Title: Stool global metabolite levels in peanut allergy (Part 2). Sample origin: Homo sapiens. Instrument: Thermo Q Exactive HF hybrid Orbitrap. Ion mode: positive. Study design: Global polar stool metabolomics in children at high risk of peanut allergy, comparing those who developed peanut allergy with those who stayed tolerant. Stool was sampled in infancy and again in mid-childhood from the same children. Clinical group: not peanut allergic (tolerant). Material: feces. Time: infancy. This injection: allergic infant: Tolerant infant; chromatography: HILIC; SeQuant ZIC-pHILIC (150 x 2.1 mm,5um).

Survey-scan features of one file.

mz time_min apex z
592.8711 3.09 4.8e5 -
614.3833 3.09 4.5e5 2
218.0672 3.09 4.3e5 -
571.6841 3.09 4.1e5 -
314.1754 3.09 4.0e5 -
319.1900 3.09 2.9e5 -
557.6808 3.09 2.8e5 -
615.7136 3.09 2.6e5 3
183.0785 3.09 2.6e5 -
826.5000 3.09 2.3e5 2
694.9214 3.09 2.3e5 -
572.3557 3.09 2.1e5 -
498.9790 3.09 2.0e5 3
267.0627 3.09 1.6e5 -
870.5257 3.09 1.6e5 2
213.0915 3.09 1.4e5 -
228.1967 3.09 1.4e5 -
158.1544 3.09 1.4e5 -
314.1863 3.09 1.3e5 -
291.1224 3.09 1.1e5 -
276.1594 3.09 9.8e4 -
214.1804 3.09 9.4e4 -
167.0342 3.09 9.2e4 -
542.3345 3.12 4.3e5 1
295.1816 3.12 3.9e5 1
636.3993 3.12 3.3e5 2
321.1586 3.12 2.8e5 -
224.1285 3.12 2.4e5 -
234.1340 3.12 2.3e5 -
183.1020 3.12 2.2e5 -
201.1170 3.12 2.1e5 -
804.9883 3.12 2.1e5 2
484.3041 3.12 2.0e5 3
658.4106 3.12 1.9e5 2
672.9080 3.12 1.9e5 -
445.2862 3.12 1.7e5 2
239.1285 3.12 1.3e5 -
761.9697 3.12 1.3e5 -
495.8054 3.12 1.2e5 -
251.1276 3.12 1.2e5 -
465.2845 3.12 1.0e5 -
337.2001 3.12 9.2e4 -
204.1386 3.12 8.8e4 -
614.3881 3.15 5.7e5 2
716.4350 3.15 4.1e5 2
527.6640 3.15 3.5e5 3
695.4279 3.15 3.4e5 2
557.0139 3.15 3.4e5 3
607.3811 3.15 3.2e5 2
738.4471 3.15 2.7e5 -
601.0423 3.15 2.4e5 3
606.3729 3.15 2.3e5 2
423.2771 3.15 2.2e5 2
572.3620 3.15 2.2e5 -
630.7250 3.15 2.0e5 3
636.8984 3.15 1.9e5 -
236.1840 3.15 1.9e5 -
650.8962 3.15 1.8e5 -
459.6250 3.15 1.6e5 3
312.1588 3.15 1.5e5 -
645.0630 3.15 1.3e5 -
421.2616 3.15 1.3e5 -
468.9604 3.15 1.2e5 -
443.7714 3.15 1.2e5 -
611.7141 3.15 1.1e5 3
602.0427 3.15 1.1e5 -
258.1119 3.15 1.1e5 -
216.1386 3.15 9.0e4 -
551.3403 3.15 8.8e4 -
592.3701 3.18 6.5e5 2
286.1440 3.18 6.2e5 1
461.2944 3.18 5.4e5 -
88.0222 3.18 5.0e5 -
738.9526 3.18 4.0e5 2
425.1917 3.18 4.0e5 -
782.4747 3.18 3.7e5 2
321.1607 3.18 3.6e5 1
379.2471 3.18 3.5e5 2
527.6589 3.18 3.1e5 3
629.8918 3.18 3.0e5 2
601.0359 3.18 2.8e5 3
651.9039 3.18 2.4e5 -
512.9835 3.18 2.4e5 3
483.6374 3.18 2.3e5 3
357.2375 3.18 2.3e5 2
401.2600 3.18 2.3e5 -
584.3593 3.18 2.2e5 2
513.6540 3.18 2.0e5 3
673.9186 3.18 2.0e5 -
628.3809 3.18 1.9e5 2
251.1851 3.18 1.9e5 -
217.1073 3.18 1.9e5 -
239.0309 3.18 1.8e5 -
211.0969 3.18 1.8e5 -
902.5530 3.18 1.8e5 -
826.5059 3.18 1.7e5 2
680.4286 3.18 1.7e5 2
464.3359 3.18 1.5e5 -
469.6279 3.18 1.4e5 -
849.5185 3.18 1.3e5 -
474.3025 3.18 1.1e5 -
828.5170 3.18 1.0e5 -
399.7466 3.18 1.0e5 -
511.3261 3.18 1.0e5 -
319.1657 3.18 8.9e4 -
499.3195 3.18 8.7e4 -
780.4590 3.18 8.7e4 -
220.0463 3.20 4.9e5 -
163.1332 3.20 4.4e5 -
694.4226 3.20 3.5e5 -
586.3603 3.20 3.5e5 3
650.4003 3.20 3.3e5 2
696.4366 3.20 2.7e5 1
180.1597 3.20 2.4e5 -
672.4154 3.20 2.3e5 2
717.4395 3.20 2.3e5 2
246.1700 3.20 1.9e5 -
648.3802 3.20 1.5e5 -
558.0189 3.20 1.5e5 -
489.3177 3.20 1.4e5 -
276.1602 3.20 1.4e5 -
163.1120 3.20 1.3e5 -
584.8554 3.20 1.2e5 -
582.3655 3.20 1.2e5 3
197.1176 3.20 1.1e5 -
417.2687 3.23 7.1e5 -
257.1493 3.23 6.2e5 -
505.3207 3.23 5.4e5 2
407.7522 3.23 3.9e5 2
245.1287 3.23 3.6e5 -
563.3555 3.23 3.6e5 2
672.4079 3.23 3.4e5 2
357.2339 3.23 3.4e5 2
804.4874 3.23 3.3e5 -
651.4087 3.23 3.3e5 2
549.3520 3.23 3.1e5 2
760.4615 3.23 3.0e5 2
391.2838 3.23 3.0e5 -
650.3936 3.23 3.0e5 2
858.5266 3.23 2.9e5 1
528.3283 3.23 2.9e5 -
628.3861 3.23 2.8e5 2
512.9890 3.23 2.7e5 3
658.4165 3.23 2.6e5 -
130.0325 3.23 2.5e5 -
498.3094 3.23 2.5e5 3
585.8639 3.23 2.4e5 -
571.3601 3.23 2.4e5 3
609.3867 3.23 2.3e5 -
229.1434 3.23 2.0e5 -
616.3864 3.23 1.8e5 -
572.6946 3.23 1.7e5 -
740.4634 3.23 1.7e5 -
372.2591 3.23 1.7e5 -
386.2417 3.23 1.7e5 -
401.2642 3.23 1.7e5 -
266.1225 3.23 1.7e5 -
798.5879 3.23 1.6e5 -
474.2903 3.23 1.5e5 -
443.2699 3.23 1.5e5 -
430.2670 3.23 1.5e5 -
784.4861 3.23 1.4e5 -
421.2568 3.23 1.3e5 -
338.3426 3.23 1.3e5 -
615.3853 3.23 1.2e5 -
182.1179 3.23 1.1e5 -
454.2899 3.23 9.6e4 -
555.3531 3.23 9.1e4 -
483.3078 3.26 6.0e5 2
408.3093 3.26 5.2e5 1
257.1503 3.26 4.5e5 -
505.3255 3.26 4.4e5 2
607.3751 3.26 4.2e5 -
629.3896 3.26 4.0e5 1
814.5014 3.26 4.0e5 1
348.2755 3.26 3.6e5 -
542.3403 3.26 3.4e5 3
541.3356 3.26 3.2e5 -
88.0764 3.26 3.0e5 -
695.4326 3.26 2.9e5 2
441.2042 3.26 2.4e5 -
461.7958 3.26 1.9e5 -
249.0965 3.26 1.8e5 -
441.2003 3.26 1.8e5 -
451.7773 3.26 1.8e5 2
333.2634 3.26 1.5e5 -
417.7700 3.26 1.5e5 -
255.0078 3.26 1.4e5 -
351.1557 3.26 1.2e5 -
505.8270 3.26 1.2e5 -
207.0955 3.26 1.2e5 -
903.5569 3.26 1.1e5 -
583.2532 3.26 1.1e5 -
626.3888 3.26 1.1e5 -
314.1392 3.26 1.1e5 -
946.5784 3.26 1.1e5 -
406.1854 3.26 1.0e5 -
637.4032 3.26 1.0e5 -
651.4013 3.29 3.9e5 2
497.3142 3.29 2.6e5 -
275.1422 3.29 2.6e5 -
214.1573 3.29 2.3e5 -
244.1909 3.29 2.3e5 -
346.2579 3.29 2.2e5 -
518.3160 3.29 2.2e5 -
604.3527 3.29 2.2e5 -
213.1036 3.29 2.1e5 -
694.9281 3.29 2.0e5 -
385.7388 3.29 2.0e5 -
363.7266 3.29 1.6e5 -
615.3926 3.29 1.6e5 -
330.1694 3.29 1.3e5 -
328.2320 3.29 1.3e5 -
383.3038 3.29 1.3e5 -
124.0872 3.29 1.2e5 -
724.4507 3.29 1.1e5 -
538.3338 3.29 1.1e5 -
739.9553 3.29 1.0e5 -
239.1644 3.29 1.0e5 -
340.2116 3.29 1.0e5 -
309.1274 3.31 5.7e5 -
217.1009 3.31 4.5e5 -
279.1704 3.31 4.5e5 -
279.1343 3.31 3.7e5 -
541.3419 3.31 3.1e5 2
429.7694 3.31 2.9e5 -
468.3715 3.31 2.8e5 -
527.9944 3.31 2.5e5 -
306.1699 3.31 1.8e5 -
224.0196 3.31 1.7e5 -
475.2972 3.31 1.6e5 -
516.3024 3.31 1.5e5 -
439.7868 3.31 1.5e5 -
485.2670 3.31 1.4e5 -
172.1466 3.31 1.3e5 -
173.0860 3.31 1.2e5 -
553.0136 3.31 1.0e5 -
237.1487 3.31 1.0e5 -
220.1335 3.31 9.5e4 -
350.2291 3.34 6.2e5 2
350.2264 3.34 5.3e5 2
585.3635 3.34 5.0e5 -
563.3490 3.34 4.1e5 -
73.0656 3.34 3.8e5 -
220.1450 3.34 3.6e5 -
586.3665 3.34 3.6e5 -
519.3242 3.34 3.3e5 -
282.0724 3.34 2.9e5 -
385.7429 3.34 2.7e5 -
606.3675 3.34 2.7e5 -
324.0827 3.34 2.7e5 -
429.7653 3.34 2.5e5 -
196.1449 3.34 2.4e5 -
213.2156 3.34 2.1e5 -
171.1895 3.34 2.1e5 -
319.1275 3.34 1.8e5 -
137.1078 3.34 1.7e5 -
482.3451 3.34 1.6e5 -
562.3406 3.34 1.5e5 -
358.2429 3.34 1.5e5 -
131.1071 3.34 1.5e5 -
240.1440 3.34 1.4e5 -
202.1440 3.34 1.4e5 -
192.1023 3.34 1.2e5 -
368.2784 3.34 1.1e5 -
343.2951 3.34 1.1e5 -
273.1803 3.34 1.0e5 -
210.1130 3.34 9.8e4 -
638.3990 3.37 6.6e5 1
204.1057 3.37 3.9e5 -
468.3669 3.37 2.7e5 -
727.4500 3.37 2.6e5 -
497.3095 3.37 2.5e5 2
540.3306 3.37 2.1e5 -
771.4797 3.37 2.1e5 -
356.2787 3.37 2.0e5 -
628.8816 3.37 1.8e5 -
473.7915 3.37 1.8e5 -
344.1885 3.37 1.5e5 -
169.0864 3.37 1.5e5 -
453.2853 3.37 1.4e5 -
412.3057 3.37 1.3e5 -
235.1694 3.37 1.3e5 -
815.5053 3.37 1.2e5 -
761.3029 3.37 1.2e5 -
211.1235 3.37 1.2e5 -
284.2069 3.37 1.2e5 -
496.3017 3.37 1.0e5 -
223.1076 3.37 9.9e4 -
560.3311 3.37 9.4e4 -
628.4047 3.37 9.1e4 -
242.1389 3.37 8.9e4 -
355.2618 3.40 7.1e5 1
638.3947 3.40 5.9e5 1
193.1439 3.40 4.0e5 -
411.1755 3.40 3.5e5 -
210.1704 3.40 2.8e5 -
759.2872 3.40 2.5e5 -
639.3976 3.40 2.1e5 -
410.2888 3.40 1.7e5 -
233.1107 3.40 1.3e5 -
472.2760 3.40 1.2e5 -
328.1508 3.40 1.2e5 -
243.1705 3.40 1.2e5 -
371.2256 3.40 1.1e5 -
422.2901 3.40 1.1e5 -
431.2576 3.40 1.1e5 -
289.1755 3.40 1.0e5 -
630.4199 3.43 6.9e5 1
236.1286 3.43 6.2e5 -
386.2917 3.43 6.1e5 -
158.0969 3.43 5.9e5 -
103.0395 3.43 5.5e5 -
386.2884 3.43 5.0e5 -
343.1599 3.43 4.1e5 -
594.3684 3.43 4.1e5 1
393.1503 3.43 3.5e5 -
131.1183 3.43 3.0e5 -
550.3435 3.43 3.0e5 -
333.1433 3.43 2.7e5 -
342.2655 3.43 2.7e5 -
239.1389 3.43 2.7e5 -
342.2624 3.43 2.5e5 -
591.3163 3.43 2.5e5 -
146.1180 3.43 2.4e5 -
293.1478 3.43 2.4e5 -
356.2652 3.43 2.2e5 -
327.2001 3.43 2.0e5 -
383.3310 3.43 1.9e5 -
234.1338 3.43 1.8e5 -
314.2189 3.43 1.8e5 -
454.3505 3.43 1.7e5 -
314.2169 3.43 1.6e5 -
340.2488 3.43 1.5e5 -
613.3945 3.43 1.1e5 -
197.1289 3.43 9.7e4 -
392.3142 3.47 6.6e5 -
357.2780 3.47 4.3e5 -
343.1623 3.47 3.6e5 -
384.2737 3.47 2.5e5 -
151.1234 3.47 2.2e5 -
283.1735 3.47 2.1e5 -
506.3173 3.47 1.9e5 -
128.1073 3.47 1.8e5 -
208.1335 3.47 1.5e5 -
470.3832 3.47 1.4e5 -
111.1173 3.47 1.1e5 -
144.1023 3.47 1.1e5 -
232.1548 3.47 1.0e5 -
301.1176 3.47 9.7e4 -
389.2683 3.50 6.6e5 -
345.2304 3.50 5.4e5 -
267.1336 3.50 4.3e5 -
283.1759 3.50 4.3e5 -
301.2036 3.50 4.2e5 1
328.2474 3.50 4.0e5 -
231.1131 3.50 3.8e5 1
265.1544 3.50 3.5e5 -
305.2325 3.50 3.4e5 -
392.3177 3.50 3.4e5 -
371.2579 3.50 3.4e5 -
311.1250 3.50 3.1e5 -
896.5567 3.50 2.9e5 -
215.1390 3.50 2.5e5 -
329.1449 3.50 1.7e5 -
193.1226 3.50 1.5e5 -
260.1285 3.50 1.3e5 -
259.1650 3.50 9.5e4 -
302.2315 3.53 6.2e5 -
312.2158 3.53 5.8e5 1
269.1496 3.53 5.5e5 -
220.0607 3.53 5.0e5 -
369.0958 3.53 4.2e5 -
311.1230 3.53 3.8e5 -
234.1158 3.53 3.5e5 -
261.1442 3.53 3.4e5 -
315.2342 3.53 2.0e5 -
937.3325 3.53 2.0e5 -
362.2519 3.53 1.9e5 -
446.2586 3.53 1.9e5 -
637.4437 3.53 1.8e5 -
167.1180 3.53 1.8e5 -
338.2310 3.53 1.6e5 -
959.5205 3.53 1.6e5 -
601.2639 3.53 1.5e5 -
167.1072 3.53 1.3e5 -
407.2379 3.53 1.2e5 -
262.1642 3.53 1.2e5 -
143.1069 3.53 9.6e4 -
316.0304 3.56 6.4e5 -
427.3232 3.56 6.2e5 -
400.2160 3.56 6.0e5 1
288.2179 3.56 5.4e5 -
356.2413 3.56 5.3e5 -
438.2820 3.56 5.2e5 -
356.2447 3.56 5.2e5 -
646.4134 3.56 3.5e5 -
402.2830 3.56 3.3e5 -
366.1497 3.56 3.3e5 -
393.2213 3.56 3.0e5 -
